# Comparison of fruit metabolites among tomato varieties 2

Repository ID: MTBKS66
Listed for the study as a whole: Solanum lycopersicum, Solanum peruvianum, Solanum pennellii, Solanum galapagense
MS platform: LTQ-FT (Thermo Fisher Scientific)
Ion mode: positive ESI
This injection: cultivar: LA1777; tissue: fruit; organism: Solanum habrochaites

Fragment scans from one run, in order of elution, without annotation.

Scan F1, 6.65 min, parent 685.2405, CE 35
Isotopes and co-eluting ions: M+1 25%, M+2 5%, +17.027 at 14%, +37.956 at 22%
400.2087|1.00 569.7639|0.35 523.2477|0.32 266.9771|0.27 611.4907|0.17 623.3696|0.14

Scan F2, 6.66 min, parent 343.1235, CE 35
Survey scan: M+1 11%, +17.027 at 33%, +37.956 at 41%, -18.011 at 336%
325.2154|1.00 282.9620|0.64 326.2263|0.53 324.3552|0.35 276.8165|0.34 237.8264|0.33
258.9255|0.30 328.2271|0.28 311.2438|0.24 284.2278|0.17 316.1117|0.13 302.0307|0.12

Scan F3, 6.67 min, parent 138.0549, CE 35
120.1166|1.00 94.2806|0.62

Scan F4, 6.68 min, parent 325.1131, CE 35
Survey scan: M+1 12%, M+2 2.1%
288.8514|1.00 271.0191|0.27 268.1912|0.22 162.9621|0.20 258.9398|0.12 145.0285|0.12
127.0273|0.11 252.9868|0.09 307.0244|0.07 269.2353|0.05 247.1039|0.04 216.9858|0.02
258.1452|0.02 97.0064|0.02 199.1873|0.02 240.8409|0.02 223.1961|0.01 192.8702|0.01
229.1449|0.01 211.0677|0.01

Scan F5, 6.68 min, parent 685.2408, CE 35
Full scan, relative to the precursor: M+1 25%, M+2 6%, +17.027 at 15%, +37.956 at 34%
342.1777|1.00 523.1111|0.33 272.1803|0.23 209.2082|0.10

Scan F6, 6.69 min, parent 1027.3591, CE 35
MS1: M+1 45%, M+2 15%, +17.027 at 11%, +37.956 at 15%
1009.1960|1.00

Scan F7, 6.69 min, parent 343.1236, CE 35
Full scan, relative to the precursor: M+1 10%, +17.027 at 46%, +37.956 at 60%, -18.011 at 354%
301.0657|1.00 324.7965|0.89 328.1290|0.81 279.1390|0.57 282.2126|0.57 127.1246|0.45
314.1766|0.24 280.0441|0.23 195.1875|0.20 238.1075|0.18 307.3303|0.17 316.2295|0.15

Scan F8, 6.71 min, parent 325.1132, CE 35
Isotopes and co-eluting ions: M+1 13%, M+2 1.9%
288.8863|1.00 271.0650|0.36 268.2211|0.26 162.9216|0.25 288.2829|0.24 259.0226|0.17
145.0625|0.16 253.0652|0.13 269.2325|0.11 307.0801|0.09 247.1054|0.04 222.9353|0.03
97.0856|0.03 199.0161|0.02 216.9074|0.02 258.2504|0.02 229.0270|0.02 192.8422|0.02
240.8961|0.02 287.1038|0.02 211.0675|0.02 212.2117|0.01 109.1310|0.01 147.1646|0.01

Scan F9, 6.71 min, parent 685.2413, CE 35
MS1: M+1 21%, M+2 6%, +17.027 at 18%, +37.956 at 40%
605.5779|1.00 431.5040|0.74 667.4688|0.58 666.3749|0.15

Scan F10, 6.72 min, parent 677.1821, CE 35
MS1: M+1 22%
335.1465|1.00 497.1356|0.13 617.4354|0.08 334.5417|0.07

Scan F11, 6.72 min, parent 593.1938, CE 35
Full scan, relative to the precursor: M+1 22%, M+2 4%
284.9435|1.00 460.9661|0.83 442.8298|0.37 381.1190|0.31 272.9891|0.26 574.6415|0.24
308.9987|0.24 310.9332|0.20 328.7221|0.12 460.3579|0.10 231.1242|0.09 576.5527|0.09
387.1718|0.09 304.2990|0.05 575.3819|0.05 291.0916|0.05 556.9308|0.04 248.8159|0.04
368.9191|0.04 198.9003|0.03 366.2277|0.03 405.2867|0.03 441.2755|0.03 417.1606|0.02
329.4012|0.02 228.8072|0.02 363.3171|0.02 298.9296|0.02

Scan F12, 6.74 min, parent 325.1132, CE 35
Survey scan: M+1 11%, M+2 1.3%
288.8208|1.00 268.1722|0.31 270.9932|0.26 163.0287|0.22 258.9599|0.14 145.0558|0.14
127.0578|0.09 269.2515|0.08 306.9922|0.07 253.1370|0.07 247.0289|0.04 223.0702|0.03
216.8991|0.03 147.1822|0.03 258.0988|0.03 97.0732|0.02 199.0592|0.02 229.0871|0.01

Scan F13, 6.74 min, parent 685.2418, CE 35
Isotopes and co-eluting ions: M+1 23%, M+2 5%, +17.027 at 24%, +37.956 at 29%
512.0430|1.00 523.2712|0.72 668.2073|0.59 669.2261|0.31

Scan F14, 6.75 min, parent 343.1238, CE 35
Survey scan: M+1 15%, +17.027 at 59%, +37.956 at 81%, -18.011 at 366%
325.0600|1.00 280.1891|0.55 325.7651|0.53 307.2176|0.32 222.7728|0.31 320.9393|0.28
204.1066|0.26 270.8622|0.24 268.0692|0.22 118.8447|0.21 324.1219|0.18 213.0900|0.15
286.2042|0.13 209.2444|0.11 278.0609|0.11 243.0748|0.10 302.3306|0.08 288.8575|0.08
254.2032|0.08 244.1740|0.07 300.1633|0.06

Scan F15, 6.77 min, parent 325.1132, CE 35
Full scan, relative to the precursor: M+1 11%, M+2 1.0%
288.9333|1.00 268.1969|0.66 271.0872|0.32 162.9841|0.24 288.1677|0.17 145.0251|0.17
269.2075|0.15 258.7894|0.12 307.1438|0.11 253.0151|0.11 127.1196|0.10 147.1691|0.10
216.9767|0.04 247.0016|0.03 130.0457|0.03 97.1310|0.03 223.2133|0.03 199.0276|0.02
109.1167|0.02 210.9916|0.01 212.1696|0.01 258.0836|0.01 241.1820|0.01 229.0898|0.01
205.0114|0.01

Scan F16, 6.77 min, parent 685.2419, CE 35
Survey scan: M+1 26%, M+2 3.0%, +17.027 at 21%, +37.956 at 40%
667.4818|1.00 325.8207|0.63 238.2675|0.19

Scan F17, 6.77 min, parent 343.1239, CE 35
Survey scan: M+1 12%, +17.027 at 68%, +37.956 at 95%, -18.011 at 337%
297.0829|1.00 324.8206|0.79 326.2740|0.58 302.2484|0.57 247.9306|0.53 288.9543|0.52
289.8266|0.46 315.1166|0.40 316.0549|0.39 236.1078|0.35 218.2269|0.34 169.1358|0.32
237.8777|0.31 265.2170|0.27 280.2433|0.24 281.0728|0.22 327.2126|0.18 282.8597|0.15
255.2496|0.13 307.3465|0.12 213.0314|0.10

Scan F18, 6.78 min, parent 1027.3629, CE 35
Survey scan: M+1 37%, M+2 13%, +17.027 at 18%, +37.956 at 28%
809.2787|1.00

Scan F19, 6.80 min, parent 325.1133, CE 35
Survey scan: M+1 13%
268.1363|1.00 288.9687|0.88 271.0577|0.28 269.2535|0.24 163.0417|0.21 147.1345|0.17
144.9952|0.17 288.1971|0.14 307.0385|0.14 127.0763|0.09 253.0453|0.09 216.9665|0.04
129.9983|0.04 199.1556|0.04 212.1599|0.03 222.8266|0.03 228.9792|0.03 97.0390|0.03
247.1185|0.02 241.1882|0.01 285.2071|0.01 109.1145|0.01 210.9419|0.01

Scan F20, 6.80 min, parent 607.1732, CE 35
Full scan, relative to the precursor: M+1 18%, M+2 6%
395.2490|1.00 363.2245|0.08 396.2914|0.06 591.2082|0.02 575.2956|0.02 298.9328|0.02
561.0553|0.02 436.0295|0.01 588.7375|0.01 435.3628|0.01 227.1896|0.01

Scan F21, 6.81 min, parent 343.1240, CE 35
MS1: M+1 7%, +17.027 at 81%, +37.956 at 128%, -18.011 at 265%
325.2273|1.00 274.1312|0.81 326.2791|0.42 275.1504|0.31 302.1979|0.24 314.6774|0.22
311.9930|0.21 272.3107|0.19 247.1309|0.19 236.2201|0.16 254.1024|0.15 316.1338|0.15
327.0165|0.14 238.1359|0.13 281.1608|0.10 155.1736|0.10 146.0984|0.10 223.1844|0.09
301.2693|0.08 300.1064|0.08 204.1504|0.08 271.1625|0.07 197.0398|0.07 320.9993|0.07
327.7919|0.06 185.2141|0.06 308.2438|0.06 259.2782|0.06

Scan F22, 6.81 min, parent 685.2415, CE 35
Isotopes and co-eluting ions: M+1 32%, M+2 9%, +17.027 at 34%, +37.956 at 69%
493.3987|1.00 473.0802|0.48

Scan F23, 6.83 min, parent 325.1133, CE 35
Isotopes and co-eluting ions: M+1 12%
268.2300|1.00 288.8672|0.31 269.2029|0.24 307.0905|0.12 271.0842|0.10 162.9871|0.10
147.0938|0.06 145.0666|0.06 288.2449|0.05 258.8743|0.05 127.1089|0.04 252.9638|0.04
212.1294|0.04 130.1633|0.02 199.1606|0.01 246.9686|0.01 97.1009|0.01 213.1222|0.01

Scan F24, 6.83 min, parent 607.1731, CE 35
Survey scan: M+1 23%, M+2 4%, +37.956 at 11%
395.2407|1.00 363.2260|0.09 560.9250|0.04 396.2488|0.04 575.3169|0.04 436.1680|0.03
435.1061|0.02 591.4385|0.01

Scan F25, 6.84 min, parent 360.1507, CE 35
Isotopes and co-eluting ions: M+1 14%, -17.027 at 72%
324.9598|1.00 342.7574|0.83 324.2253|0.23 342.0688|0.15 288.8235|0.15 306.8850|0.11
136.0109|0.08 127.1500|0.07 180.1397|0.06 198.0619|0.05 163.0670|0.03 145.0669|0.02
343.3648|0.02 277.1166|0.02 259.2466|0.01 286.9216|0.01 345.1114|0.01 296.3561|0.01

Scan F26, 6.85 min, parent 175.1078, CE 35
112.0741|1.00 129.0633|0.75 157.0418|0.25 115.1503|0.03 158.1774|0.01 140.1197|0.01

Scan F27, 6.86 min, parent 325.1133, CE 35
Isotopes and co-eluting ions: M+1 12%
268.1379|1.00 269.1693|0.28 288.9133|0.17 307.1130|0.17 97.1067|0.06 270.9392|0.06
163.0056|0.05 288.2288|0.04 213.0502|0.03 145.0768|0.03 227.0380|0.03 212.2155|0.03
127.0627|0.02 147.1919|0.02 247.1248|0.02 253.1358|0.01 229.1738|0.01

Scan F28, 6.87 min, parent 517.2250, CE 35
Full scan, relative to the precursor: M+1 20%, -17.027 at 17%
175.1459|1.00 498.9573|0.39 337.1240|0.22 435.7449|0.07 381.0474|0.07 354.9122|0.06
345.7015|0.06 481.1948|0.06 385.2845|0.04 383.0645|0.04 366.9101|0.04 409.2212|0.03
409.9948|0.03 427.2451|0.03 396.9402|0.02 326.2046|0.02 445.4592|0.02 195.0929|0.02
246.9454|0.02 174.0262|0.02 421.1427|0.02 500.6536|0.02 323.1989|0.01 223.2385|0.01
258.8627|0.01 299.0768|0.01 277.1275|0.01 348.8610|0.01

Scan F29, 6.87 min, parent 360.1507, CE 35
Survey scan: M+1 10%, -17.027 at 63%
324.8844|1.00 342.8618|0.55 342.1912|0.24 306.8939|0.11 289.2229|0.10 324.0004|0.10
135.9858|0.08 119.0490|0.08 341.3776|0.07 127.1277|0.06 180.1746|0.05 276.7843|0.05
345.1924|0.05 305.9576|0.04 272.8754|0.04 199.1982|0.03 330.1120|0.02 198.1709|0.02
326.8030|0.02 145.0262|0.02 318.9239|0.02 163.0652|0.02 297.7429|0.02 304.9208|0.01
302.1728|0.01

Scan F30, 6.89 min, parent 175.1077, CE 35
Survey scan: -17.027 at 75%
112.1447|1.00 129.0186|0.71 157.1635|0.24 115.1332|0.02 158.1817|0.02 116.1455|0.02
139.9989|0.02

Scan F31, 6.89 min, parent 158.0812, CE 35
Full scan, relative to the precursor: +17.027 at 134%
70.0752|1.00

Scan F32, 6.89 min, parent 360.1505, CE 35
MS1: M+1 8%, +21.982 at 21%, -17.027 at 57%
342.1690|1.00 343.0580|0.76 270.1206|0.66 263.2367|0.57 345.1027|0.29 233.9912|0.28
350.6935|0.27 306.9825|0.26 257.2221|0.25 223.1508|0.25 325.0558|0.21 225.9202|0.20
287.9935|0.18 227.0887|0.18 294.1835|0.17 324.0373|0.16 265.2042|0.15 351.3517|0.13
279.2187|0.13 128.8330|0.12 197.9715|0.12 262.1439|0.11 204.2241|0.09 244.7279|0.09
237.1640|0.08 346.0644|0.08 185.0807|0.07 196.0808|0.06

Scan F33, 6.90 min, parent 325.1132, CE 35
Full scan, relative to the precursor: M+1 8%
268.1378|1.00 97.1069|0.90 212.9572|0.65 269.1462|0.46 307.0618|0.22 288.8265|0.21
227.1593|0.15 163.0680|0.05 271.0867|0.04 282.0459|0.03 209.1494|0.03 113.1280|0.02
112.1124|0.02 216.8126|0.02 145.1158|0.02 253.1899|0.02 207.2098|0.02 259.0562|0.02
278.9130|0.01 208.2233|0.01 287.0318|0.01 281.0799|0.01 241.2310|0.01

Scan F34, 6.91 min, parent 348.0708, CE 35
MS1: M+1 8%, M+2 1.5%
136.0504|1.00 119.1489|0.05

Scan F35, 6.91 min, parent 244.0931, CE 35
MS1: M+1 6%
112.0855|1.00

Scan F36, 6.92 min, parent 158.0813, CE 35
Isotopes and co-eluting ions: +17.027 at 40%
70.0443|1.00 112.1751|0.01

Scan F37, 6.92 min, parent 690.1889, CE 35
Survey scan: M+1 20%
490.2943|1.00 358.3003|0.17 558.0994|0.15 600.0642|0.05 672.0821|0.05 365.9769|0.04
245.0998|0.03 528.1356|0.03 359.0013|0.03 673.3128|0.03 400.0854|0.03 522.1213|0.02
227.2021|0.02 582.3443|0.02 348.0328|0.02 628.0566|0.02 440.2373|0.02 428.2561|0.02
305.1503|0.02 654.0514|0.02 537.8780|0.01 396.9852|0.01 551.8970|0.01 553.5587|0.01
365.1906|0.01 543.5684|0.01 542.3279|0.01 437.9940|0.01

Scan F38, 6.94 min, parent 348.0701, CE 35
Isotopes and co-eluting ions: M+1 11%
136.0821|1.00 119.1207|0.04

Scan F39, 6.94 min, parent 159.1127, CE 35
71.0944|1.00 70.0897|0.63 141.1775|0.11 142.1824|0.06 113.1238|0.04 149.8677|0.02
99.0104|0.02 127.1318|0.02 147.1192|0.01 123.1167|0.01

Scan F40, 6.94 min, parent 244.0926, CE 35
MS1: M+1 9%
112.0676|1.00 226.1134|0.01

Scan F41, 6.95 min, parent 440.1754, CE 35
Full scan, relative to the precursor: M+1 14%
422.0203|1.00 305.0956|0.39 286.9551|0.38 175.0101|0.11 157.1106|0.10 268.9808|0.10
223.0012|0.08 322.7560|0.04 177.1178|0.03 158.0175|0.03 278.2618|0.03 198.9708|0.03
404.1131|0.03 319.9808|0.02 342.2659|0.02 396.0395|0.02 339.0429|0.02 213.1991|0.02
311.0233|0.02 312.1405|0.01 327.1645|0.01 423.2230|0.01 322.0541|0.01 205.0955|0.01
257.2558|0.01 250.7476|0.01 336.8596|0.01 180.8535|0.01

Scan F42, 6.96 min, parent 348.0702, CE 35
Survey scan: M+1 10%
136.0736|1.00 119.0237|0.05

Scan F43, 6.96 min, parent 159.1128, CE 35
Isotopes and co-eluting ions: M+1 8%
71.0734|1.00 70.0548|0.82 141.0998|0.44 142.1637|0.14 131.1267|0.12 113.1065|0.10
81.0652|0.09 127.1010|0.06 98.9415|0.05 111.0948|0.03 85.1116|0.03 58.9990|0.02
123.1267|0.02 77.1095|0.02 149.8484|0.02 72.0982|0.02 143.1041|0.02 83.0171|0.02
97.1326|0.01 130.0495|0.01 147.0975|0.01 115.0034|0.01 87.0110|0.01

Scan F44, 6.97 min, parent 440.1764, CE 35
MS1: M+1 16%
422.0244|1.00 304.9920|0.50 286.9984|0.41 157.0240|0.24 269.1095|0.13 344.3470|0.12
323.1073|0.10 175.2166|0.09 286.1742|0.06 189.1059|0.06 342.3548|0.05 202.0913|0.05
222.9883|0.05 205.1398|0.04 428.9398|0.04 395.4840|0.04 380.0300|0.03 301.1166|0.03
197.0034|0.03 381.2470|0.03 329.1089|0.03 279.3073|0.03 242.1311|0.03 231.2908|0.03
362.0829|0.03 306.1483|0.02 366.6777|0.02 369.2651|0.02

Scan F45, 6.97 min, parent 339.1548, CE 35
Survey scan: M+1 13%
160.0604|1.00 177.0802|0.68 322.1844|0.53 321.2487|0.04 202.1596|0.02 292.1744|0.02
304.1241|0.02 310.1745|0.02 201.0750|0.01 303.1690|0.01 286.1668|0.01 274.2392|0.01

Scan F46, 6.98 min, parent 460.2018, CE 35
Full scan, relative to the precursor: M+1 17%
297.8740|1.00 279.9038|0.63 324.9246|0.56 288.9401|0.30 442.0710|0.24 145.0378|0.18
162.9701|0.17 307.1093|0.17 258.7720|0.13 342.8833|0.10 247.0808|0.04 427.8562|0.04
276.2200|0.04 181.0838|0.04 296.7614|0.04 298.8333|0.03 262.2251|0.03 251.1474|0.03
378.8690|0.02 444.2701|0.02 372.2596|0.02 387.1741|0.02 302.2167|0.02 370.3158|0.02
271.2187|0.02 425.2458|0.02 354.3901|0.01 438.4495|0.01

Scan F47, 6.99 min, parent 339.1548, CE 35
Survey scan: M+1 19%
160.1248|1.00 177.0455|0.69 322.0844|0.59 201.1266|0.03 219.2052|0.02 292.1072|0.02
303.0951|0.02 202.1003|0.02 304.1158|0.01

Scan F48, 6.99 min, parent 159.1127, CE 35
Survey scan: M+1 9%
141.0651|1.00 131.1263|0.28 142.0218|0.12 115.0838|0.11 81.0664|0.11 127.1655|0.09
103.0187|0.09 98.9873|0.09 136.0286|0.06 150.1642|0.05 130.1622|0.04 124.1210|0.04
129.1223|0.03 101.9947|0.03 69.0760|0.02 57.9050|0.01

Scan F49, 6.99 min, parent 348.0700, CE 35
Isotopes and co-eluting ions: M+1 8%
136.0641|1.00 119.1217|0.04

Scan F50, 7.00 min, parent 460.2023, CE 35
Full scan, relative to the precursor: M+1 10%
297.9290|1.00 280.0681|0.72 325.0390|0.34 288.9897|0.34 441.9319|0.22 162.9787|0.16
144.9695|0.10 258.7398|0.09 343.1077|0.09 306.8846|0.05 442.8165|0.04 435.7147|0.04
301.9022|0.04 175.1662|0.03 287.3260|0.02 341.0612|0.02 217.0169|0.02 180.9712|0.02
451.0797|0.02 253.0259|0.02 395.4160|0.02 341.7584|0.01 288.3144|0.01 304.2195|0.01
153.9994|0.01 305.7982|0.01 241.0175|0.01

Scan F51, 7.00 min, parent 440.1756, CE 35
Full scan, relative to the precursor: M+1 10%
422.0437|1.00 287.0454|0.36 305.1013|0.17 431.5211|0.12 279.2023|0.12 308.0872|0.10
422.8193|0.09 268.8159|0.08 375.3697|0.08 270.0632|0.07 323.0382|0.07 145.9933|0.07
359.2926|0.06 278.2346|0.06 157.1496|0.05 275.9726|0.05 396.3155|0.05 344.3361|0.05
175.0803|0.05 311.1180|0.04 223.0862|0.04 251.0556|0.04 432.3849|0.03 361.9442|0.03
354.1103|0.03 372.0772|0.03 243.0777|0.03 319.1656|0.03
